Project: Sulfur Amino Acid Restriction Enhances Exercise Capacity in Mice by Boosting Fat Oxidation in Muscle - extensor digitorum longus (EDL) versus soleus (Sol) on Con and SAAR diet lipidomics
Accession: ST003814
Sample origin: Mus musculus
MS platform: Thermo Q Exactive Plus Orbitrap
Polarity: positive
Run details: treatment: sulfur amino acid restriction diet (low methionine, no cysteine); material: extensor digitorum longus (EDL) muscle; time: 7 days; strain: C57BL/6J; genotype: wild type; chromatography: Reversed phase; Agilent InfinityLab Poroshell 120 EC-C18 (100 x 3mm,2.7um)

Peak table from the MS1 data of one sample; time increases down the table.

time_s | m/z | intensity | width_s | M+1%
1185 | 599.502 | 2.2e6 | 11 | 39
1185 | 852.802 | 1.6e6 | 8 | 73
1185 | 963.811 | 1.1e6 | 10 | 63
1185 | 900.646 | 6.7e5 | 10 | -
1185 | 790.836 | 5.4e5 | 42 | -
1186 | 602.521 | 1.2e6 | 15 | 22
1186 | 970.841 | 1.1e6 | 11 | 63
1186 | 523.471 | 1.0e6 | 13 | 45
1186 | 881.756 | 1.0e6 | 10 | 70
1186 | 770.761 | 3.8e5 | 15 | -
1188 | 903.739 | 1.4e6 | 11 | 51
1188 | 864.801 | 1.1e6 | 8 | 67
1188 | 897.917 | 9.2e5 | 8 | -
1188 | 552.506 | 6.7e5 | 17 | -
1188 | 821.998 | 5.7e5 | 7 | -
1188 | 805.725 | 3.4e5 | 7 | -
1189 | 972.800 | 1.2e6 | 14 | 70
1189 | 910.783 | 1.2e6 | 17 | -
1189 | 778.589 | 1.1e6 | 59 | -
1189 | 894.812 | 8.6e5 | 8 | 70
1189 | 758.568 | 7.0e5 | 8 | -
1189 | 782.570 | 7.0e5 | 7 | 47
1189 | 823.506 | 6.0e5 | 8 | 50
1189 | 827.707 | 4.8e5 | 6 | 63
1189 | 936.821 | 4.3e5 | 6 | -
1189 | 577.471 | 2.8e5 | 11 | -
1189 | 520.347 | 2.8e5 | 22 | -
1192 | 578.522 | 1.6e6 | 15 | -
1192 | 992.862 | 7.5e5 | 11 | 92
1192 | 476.321 | 2.7e5 | 8 | -
1193 | 551.503 | 2.0e6 | 15 | -
1193 | 853.723 | 1.2e6 | 11 | 59
1193 | 847.989 | 1.2e6 | 6 | 60
1193 | 890.798 | 1.0e6 | 7 | -
1193 | 831.744 | 6.4e5 | 10 | -
1193 | 962.837 | 6.1e5 | 11 | 86
1195 | 890.816 | 2.1e6 | 10 | 61
1195 | 920.827 | 1.6e6 | 10 | 62
1195 | 849.561 | 1.2e6 | 10 | 53
1195 | 847.972 | 9.0e5 | 8 | -
1195 | 949.859 | 6.7e5 | 8 | -
1195 | 313.273 | 3.3e5 | 10 | -
1196 | 810.754 | 2.4e6 | 10 | 57
1196 | 975.817 | 6.8e5 | 22 | -
1196 | 788.752 | 5.0e5 | 29 | -
1196 | 791.840 | 3.7e5 | 21 | -
1196 | 732.660 | 2.8e5 | 10 | -
1197 | 946.842 | 2.0e6 | 13 | 74
1197 | 939.812 | 1.8e6 | 13 | 71
1197 | 875.613 | 1.6e6 | 10 | 58
1197 | 577.389 | 1.0e6 | 25 | -
1197 | 857.758 | 8.4e5 | 13 | -
1197 | 666.600 | 4.3e5 | 10 | -
1197 | 691.014 | 3.7e5 | 20 | -
1199 | 879.738 | 1.6e6 | 13 | 61
1199 | 873.970 | 1.3e6 | 8 | -
1199 | 552.607 | 4.7e5 | 11 | -
1199 | 770.762 | 3.7e5 | 18 | -
1199 | 805.856 | 3.5e5 | 29 | -
1199 | 579.525 | 3.4e5 | 14 | -
1200 | 873.954 | 1.4e6 | 8 | -
1200 | 994.878 | 5.1e5 | 18 | -
1200 | 988.853 | 4.4e5 | 11 | -
1200 | 283.174 | 2.8e5 | 10 | -
1202 | 858.762 | 8.1e5 | 11 | -
1202 | 578.392 | 4.5e5 | 14 | -
1203 | 804.852 | 4.7e5 | 42 | -
1204 | 972.857 | 1.4e6 | 11 | 72
1204 | 974.816 | 1.1e6 | 22 | -
1204 | 883.774 | 1.0e6 | 13 | 57
1204 | 921.611 | 2.8e5 | 11 | -
1206 | 965.828 | 1.3e6 | 11 | 62
1206 | 566.623 | 1.1e6 | 13 | 34
1206 | 604.538 | 1.1e6 | 13 | 17
1206 | 763.670 | 8.3e5 | 10 | 62
1207 | 905.756 | 1.5e6 | 11 | 74
1207 | 899.937 | 1.2e6 | 8 | -
1207 | 936.802 | 5.7e5 | 11 | -
1207 | 995.881 | 3.6e5 | 15 | -
1207 | 866.800 | 2.9e5 | 11 | -
1209 | 549.596 | 5.7e5 | 14 | 45
1209 | 748.789 | 5.4e5 | 13 | -
1209 | 846.900 | 3.6e5 | 13 | -
1209 | 781.759 | 3.2e5 | 14 | -
1210 | 866.815 | 8.9e5 | 7 | 68
1210 | 996.896 | 8.1e5 | 7 | 68
1210 | 896.828 | 7.6e5 | 7 | 54
1210 | 652.671 | 4.0e5 | 11 | -
1210 | 824.014 | 3.7e5 | 7 | -
1210 | 806.759 | 2.9e5 | 10 | -
1211 | 758.569 | 7.9e5 | 11 | 43
1211 | 829.726 | 5.7e5 | 10 | 46
1211 | 834.600 | 5.1e5 | 13 | -
1211 | 870.753 | 3.6e5 | 8 | -
1211 | 726.399 | 3.5e5 | 13 | -
1211 | 624.640 | 3.3e5 | 6 | -
1211 | 310.310 | 3.1e5 | 11 | -
1213 | 892.833 | 1.8e6 | 11 | -
1213 | 922.843 | 1.7e6 | 10 | 64
1213 | 893.835 | 1.6e6 | 8 | -
